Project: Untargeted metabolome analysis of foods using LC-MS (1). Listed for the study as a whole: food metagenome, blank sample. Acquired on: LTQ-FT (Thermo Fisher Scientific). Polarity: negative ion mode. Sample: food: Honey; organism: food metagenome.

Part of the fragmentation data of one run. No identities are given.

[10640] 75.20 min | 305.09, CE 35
strong (>30%): 142.90 286.26 287.18
medium (5-30%): 100.93 113.05 125.05 126.97 128.98 159.11 160.86 197.17 215.06 242.90 245.12 261.16 277.37
weak (<5%): 96.83 174.97

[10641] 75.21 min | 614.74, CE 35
strong (>30%): 295.95 310.92 363.29 394.23 409.39 416.17 452.16 476.59 486.84 501.24 505.34 568.47 570.41 571.31 593.67 596.73 599.23 614.96

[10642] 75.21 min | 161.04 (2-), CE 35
strong (>30%): 100.94 112.91 130.99 142.98
medium (5-30%): 58.93 70.95 74.89 82.99 85.00 86.86 88.86 96.90 99.00 114.78 116.88 124.99 129.09 132.75

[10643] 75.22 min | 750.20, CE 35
strong (>30%): 358.17 364.04 383.74 455.17 629.36 701.69 703.42 732.22 733.60 735.95 740.71
medium (5-30%): 409.44 511.43 575.27 580.04 657.48 704.08 721.29

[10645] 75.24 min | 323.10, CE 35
strong (>30%): 161.01 233.08 305.09
medium (5-30%): 100.95 112.88 118.89 125.00 131.02 142.98 166.95 178.95 202.97 221.04 235.07 275.01 278.36
weak (<5%): 250.99 263.14

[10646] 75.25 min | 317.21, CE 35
strong (>30%): 299.24
weak (<5%): 270.89 273.03 301.30

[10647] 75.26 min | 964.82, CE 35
strong (>30%): 868.85 872.20 928.17
medium (5-30%): 392.45 903.62 918.12 946.27

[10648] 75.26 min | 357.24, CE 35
strong (>30%): 339.26
medium (5-30%): 285.17 313.11 323.29 341.16
weak (<5%): 177.08 187.07 199.13 213.29 243.12 255.42 263.07 267.62 281.43 297.42 299.04 311.07 321.16

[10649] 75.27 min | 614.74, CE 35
strong (>30%): 399.86 452.37 463.45 551.93 567.06 572.75 596.30 597.49
medium (5-30%): 264.94 271.29 277.37 324.07 447.06 494.44 529.92 538.89 557.46 591.81

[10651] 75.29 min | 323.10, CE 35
strong (>30%): 161.03 233.08 305.11
medium (5-30%): 100.88 112.89 124.98 143.01 154.98 178.95 203.09 221.07 235.12 278.07 279.27 293.26
weak (<5%): 118.88 275.02 276.81

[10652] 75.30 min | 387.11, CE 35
strong (>30%): 341.16 369.34
medium (5-30%): 161.16 173.07 297.15 325.20 327.06 343.19 368.36
weak (<5%): 152.81 262.66 270.38 306.09 315.20 322.84 351.14 358.58 371.15

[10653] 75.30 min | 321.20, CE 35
strong (>30%): 277.23
medium (5-30%): 303.18
weak (<5%): 123.08 139.13 249.12 259.20 275.19 292.16

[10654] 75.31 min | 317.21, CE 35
strong (>30%): 299.24
weak (<5%): 301.24

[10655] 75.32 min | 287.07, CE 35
strong (>30%): 241.23
medium (5-30%): 124.94 142.98 161.01 178.89 207.26 211.38 225.38 239.30 242.63 269.26
weak (<5%): 112.99 123.02 167.06 197.12 243.25 251.08 272.17

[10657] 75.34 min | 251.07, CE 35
strong (>30%): 251.12
medium (5-30%): 179.09 207.14 208.15 222.18 223.16 233.10
weak (<5%): 88.87 119.02 130.95 143.03 148.77 179.95 181.08 191.10 209.12 221.06 235.03

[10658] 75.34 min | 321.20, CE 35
strong (>30%): 277.26
medium (5-30%): 275.24 303.25
weak (<5%): 123.12 138.95 159.07 219.14 259.16 292.12 293.16

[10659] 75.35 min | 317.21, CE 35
strong (>30%): 299.22
weak (<5%): 273.31 301.25

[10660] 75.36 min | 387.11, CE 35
strong (>30%): 341.12 369.07
medium (5-30%): 299.09 325.32 340.14 343.10 351.23 371.21
weak (<5%): 160.98 232.92 263.18 307.28 311.15 314.58 318.62 342.22 353.31 360.23

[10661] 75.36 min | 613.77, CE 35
strong (>30%): 357.26 567.34 583.23 595.15 596.69
medium (5-30%): 288.08 317.88 471.76 478.05 493.65 502.15 507.12 510.57 525.67 530.39 568.48 595.80 613.84

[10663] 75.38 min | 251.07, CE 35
strong (>30%): 207.06 251.14
medium (5-30%): 143.01 179.00 209.25 222.11 223.13 233.11
weak (<5%): 88.87 100.81 149.01 167.12 170.19 193.16 204.82 206.39 208.05 224.18

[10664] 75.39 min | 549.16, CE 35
strong (>30%): 503.30
medium (5-30%): 369.29 387.23 406.30 424.91 485.13 489.11 490.56 501.00 505.30 517.26 531.08 531.76 534.60
weak (<5%): 323.30 340.60 453.31 526.19

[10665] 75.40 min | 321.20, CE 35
strong (>30%): 277.27
medium (5-30%): 275.18 303.21
weak (<5%): 123.00 138.71 159.04 219.37 223.14 236.27 249.29 291.75

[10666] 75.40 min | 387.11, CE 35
strong (>30%): 341.18
medium (5-30%): 319.09 323.09 324.77 343.01 351.31 368.56 369.28
weak (<5%): 219.33 226.42 229.08 263.24 277.93 297.24 311.68 327.29 353.33 371.45

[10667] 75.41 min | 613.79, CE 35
strong (>30%): 330.34 464.37 467.34 567.62 569.15 570.44 595.19 596.03
medium (5-30%): 300.57 317.29 408.15 433.39 478.39 494.06 519.46 551.43 553.89 593.12

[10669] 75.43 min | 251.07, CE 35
strong (>30%): 251.15
medium (5-30%): 179.03 206.03 207.09 208.11 209.10 222.34 223.09 233.04
weak (<5%): 89.03 100.93 105.09 113.00 134.88 149.10 172.70 191.09 195.20

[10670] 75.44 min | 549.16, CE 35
strong (>30%): 369.24 503.35
medium (5-30%): 340.97 390.98 449.59 488.84 502.34 505.37 513.59 531.31
weak (<5%): 343.35 374.10 445.49 469.26 481.09 507.39 520.85 549.13

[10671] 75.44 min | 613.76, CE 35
strong (>30%): 441.25 567.56
medium (5-30%): 238.34 253.34 307.24 329.24 471.55 485.53 517.27 523.99 530.02 540.57 553.17 555.41 569.37 570.27 586.60 612.09

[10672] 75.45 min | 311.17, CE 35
strong (>30%): 182.98 267.09 293.21
medium (5-30%): 169.95 183.89 197.08 247.35 249.29 251.20 253.24 275.27 311.37
weak (<5%): 153.08 211.41 224.93 265.21 268.21 292.47

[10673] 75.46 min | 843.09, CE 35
strong (>30%): 662.16 684.72 751.90 780.44 784.51 827.28
medium (5-30%): 338.89 500.44 557.02 701.38 720.62

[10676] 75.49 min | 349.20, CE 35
strong (>30%): 261.23 287.25 305.21
medium (5-30%): 163.16 331.23
weak (<5%): 193.08 243.32 255.29 257.35 259.22 264.28 269.29 302.78 313.19 333.10

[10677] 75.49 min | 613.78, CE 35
strong (>30%): 357.97 402.56 468.40 478.28 551.57 567.83 577.34 595.42 596.09
medium (5-30%): 205.06 283.10 341.38 385.22 405.25 458.08 469.62 563.68 584.27

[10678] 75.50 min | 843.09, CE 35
strong (>30%): 558.33 697.59 771.41 779.25 799.35
medium (5-30%): 338.08 673.04 780.51 796.16 796.84 817.29 824.54

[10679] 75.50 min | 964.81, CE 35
strong (>30%): 667.14 720.96 724.17 860.72 904.07 919.55 935.65 955.70
medium (5-30%): 810.80

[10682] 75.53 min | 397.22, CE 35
strong (>30%): 321.30
medium (5-30%): 323.25 335.28 350.99
weak (<5%): 235.09 277.25 309.37 353.22 379.23

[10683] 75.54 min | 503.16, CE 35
strong (>30%): 161.01 221.17 323.18 457.03 484.64
medium (5-30%): 178.97 262.99 341.22 406.28 411.38 413.85 416.29 425.46 440.15 443.04 457.86 459.28 485.36

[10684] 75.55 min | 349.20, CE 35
strong (>30%): 261.34 287.30 305.26
medium (5-30%): 162.97 331.04
weak (<5%): 237.11 241.14 251.08 255.17 259.27 269.40 288.73 303.20 311.07 313.29

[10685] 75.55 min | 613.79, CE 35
strong (>30%): 251.22 341.11 432.20 486.11 505.56 526.59 529.41 543.13 567.06 574.73 586.73 594.43 595.51 613.82
medium (5-30%): 447.19 545.92 566.05 577.66

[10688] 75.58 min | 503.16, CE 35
strong (>30%): 160.97 221.00 323.07 341.19 459.09 485.22
medium (5-30%): 178.96 251.22 280.76 359.13 393.13 405.14 413.08 427.25 457.02 461.50 467.43 471.84

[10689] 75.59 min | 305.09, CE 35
strong (>30%): 142.93 160.97 215.11 261.28 286.33 287.25
medium (5-30%): 100.91 112.82 124.97 127.02 155.09 179.03 187.02 196.96 206.97 245.07 257.18 275.16

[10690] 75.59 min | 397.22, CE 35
strong (>30%): 321.25
medium (5-30%): 309.18 323.15 335.42 351.02 353.19 364.88 379.36
weak (<5%): 143.06 189.14 260.74 277.31 289.15 325.20 333.02 334.49 337.27 369.18

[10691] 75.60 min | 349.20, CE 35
strong (>30%): 261.27 287.32
medium (5-30%): 163.14 305.26 331.22
weak (<5%): 187.22 243.50 257.10 259.24 269.18 275.92 289.29 303.06 317.15

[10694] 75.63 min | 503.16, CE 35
strong (>30%): 179.00 323.08 454.69 467.14 484.62
medium (5-30%): 142.74 160.88 263.11 340.27 341.12 369.04 394.98 412.92 455.57 457.15 458.79 459.49 485.42

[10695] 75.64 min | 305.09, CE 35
strong (>30%): 143.00 261.24 286.40 287.27
medium (5-30%): 97.12 100.91 112.90 123.13 125.00 126.93 155.14 160.99 174.93 178.98 215.08 231.00 275.18 277.24

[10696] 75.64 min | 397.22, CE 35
strong (>30%): 321.30 323.23 351.06
medium (5-30%): 335.31 353.27 379.18
weak (<5%): 234.83 277.23 309.23 329.06 355.13 381.50

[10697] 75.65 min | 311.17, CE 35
strong (>30%): 183.07 293.18
medium (5-30%): 184.05 197.02 198.07 239.23 249.40 267.27 291.11 311.32
weak (<5%): 169.93 199.02 212.09 226.24 241.32 251.24 275.23 293.92

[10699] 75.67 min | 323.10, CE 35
strong (>30%): 112.99 160.98 233.10 305.20
medium (5-30%): 100.97 118.86 124.98 128.84 130.98 142.90 167.08 178.94 203.10 221.01 235.04 275.22 279.15 293.18

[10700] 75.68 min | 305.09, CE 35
strong (>30%): 113.01 124.97 142.99 160.95 178.95 215.06 261.28 286.40 287.31
medium (5-30%): 97.03 127.00 136.56 140.93 150.97 196.98 245.11 275.10 289.01

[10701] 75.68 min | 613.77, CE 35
strong (>30%): 227.90 251.13 420.02 453.78 485.09 493.09 497.28 525.26 533.46 539.01 539.65 543.28 559.57 567.02 569.52 572.05 595.21
medium (5-30%): 517.51

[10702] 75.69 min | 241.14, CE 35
strong (>30%): 197.20 213.17
medium (5-30%): 151.12 168.99 223.05
weak (<5%): 179.03 195.02 211.06

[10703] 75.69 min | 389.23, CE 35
strong (>30%): 303.25 371.30
medium (5-30%): 183.02 191.03 215.22 219.15 226.99 233.04 247.20 261.29 275.26 289.22 299.09 343.17 345.41 353.44 370.36 373.24

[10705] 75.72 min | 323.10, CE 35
strong (>30%): 160.96 232.98 305.14
medium (5-30%): 100.97 112.89 118.91 130.85 142.98 167.04 179.03 203.05 221.02 235.08 275.12 293.14
weak (<5%): 261.24 263.03 278.22

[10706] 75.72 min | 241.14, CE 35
strong (>30%): 197.13 213.12
medium (5-30%): 169.12 179.12 223.25
weak (<5%): 151.14 168.47

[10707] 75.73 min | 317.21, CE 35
strong (>30%): 299.33
weak (<5%): 271.03 301.24

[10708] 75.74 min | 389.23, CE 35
strong (>30%): 261.21 343.31 371.26
medium (5-30%): 170.99 227.29 233.13 247.26 257.25 275.16 289.13 311.51 315.22 321.15 329.31 339.25 344.82 345.49 372.33

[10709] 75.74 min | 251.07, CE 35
strong (>30%): 183.38 207.25 208.24 209.20 223.07 234.22 251.14
medium (5-30%): 88.74 139.14 165.80 180.15 184.17 188.07 195.20 206.02 224.56 233.30 236.20

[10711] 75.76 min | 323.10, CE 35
strong (>30%): 161.03 233.01 305.21
medium (5-30%): 101.01 112.97 119.04 142.97 179.12 203.01 215.10 221.13 235.05 275.10 279.01
weak (<5%): 125.07 130.90 245.14 263.09

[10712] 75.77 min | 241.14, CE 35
strong (>30%): 197.19 213.13
medium (5-30%): 169.05 179.06 223.12
weak (<5%): 151.12 195.01

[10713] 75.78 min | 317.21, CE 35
strong (>30%): 299.21
weak (<5%): 271.10 273.11 301.27

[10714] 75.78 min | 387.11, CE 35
strong (>30%): 341.20 369.29
medium (5-30%): 327.05 340.52 343.18 345.13 368.37
weak (<5%): 206.25 246.26 247.24 275.28 299.08 303.21 317.00 322.90 326.17 331.35 372.28

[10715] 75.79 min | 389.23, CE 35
strong (>30%): 261.21 289.18 371.14
medium (5-30%): 115.01 219.11 227.34 233.02 247.05 275.26 292.95 303.40 315.35 329.23 343.05 345.06 353.11 357.18 372.27
